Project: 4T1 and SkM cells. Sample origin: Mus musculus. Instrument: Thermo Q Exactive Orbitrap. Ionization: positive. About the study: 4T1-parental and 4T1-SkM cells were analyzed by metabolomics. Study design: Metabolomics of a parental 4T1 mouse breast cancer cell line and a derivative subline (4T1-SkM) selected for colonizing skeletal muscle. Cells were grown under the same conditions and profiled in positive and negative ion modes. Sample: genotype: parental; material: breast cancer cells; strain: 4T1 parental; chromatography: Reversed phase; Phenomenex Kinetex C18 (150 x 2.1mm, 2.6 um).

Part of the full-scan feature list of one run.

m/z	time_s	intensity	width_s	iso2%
119.086	289	2.2e4	3	-
197.117	289	1.9e4	7	-
129.055	289	3.7e4	30	-
113.035	289	3.6e4	12	-
180.044	289	2.9e4	7	-
172.133	289	2.6e4	7	-
130.123	289	2.5e4	12	-
129.074	289	1.9e4	3	-
110.522	290	4.4e5	4	-
299.149	290	3.1e4	14	-
181.014	290	2.3e4	4	-
157.029	290	2.2e4	3	-
214.089	290	2.2e4	9	-
225.185	290	1.9e4	4	-
316.914	290	1.8e4	4	-
141.055	290	2.2e4	9	-
163.940	291	2.4e4	20	-
235.960	291	2.4e4	7	-
178.975	291	2.2e4	6	-
117.055	291	2.1e4	4	-
141.051	291	1.6e4	1	-
201.148	292	2.4e4	5	-
199.996	292	2.3e4	4	-
86.026	292	2.2e4	9	-
171.034	292	2.0e4	3	-
269.283	292	2.7e4	12	-
113.096	292	2.1e4	4	-
114.026	292	2.7e4	6	-
238.927	292	1.7e4	2	-
93.070	293	2.3e4	15	-
115.087	293	2.2e4	4	-
107.031	293	2.6e4	11	-
80.948	293	2.2e4	4	-
135.992	293	2.0e4	6	-
115.957	293	1.8e4	3	-
110.522	294	4.3e5	5	-
112.520	294	4.0e4	7	-
220.934	294	2.0e4	4	-
138.991	294	2.0e4	4	-
252.943	294	1.8e4	4	-
141.978	294	4.4e4	12	-
107.085	294	2.5e4	18	-
224.988	294	2.3e4	5	-
226.012	294	2.3e4	3	-
130.509	294	2.2e4	5	-
121.072	294	2.0e4	3	-
163.002	294	1.8e4	3	-
106.023	294	2.2e4	6	-
237.221	295	2.0e4	4	-
129.054	295	2.6e4	2	-
277.965	295	2.5e4	6	-
160.965	295	2.4e4	7	-
181.014	295	2.3e4	3	-
172.996	295	1.9e4	3	-
174.991	296	1.7e4	2	-
110.522	298	4.0e5	2	-
163.075	298	2.1e4	2	-
211.039	299	2.4e4	7	-
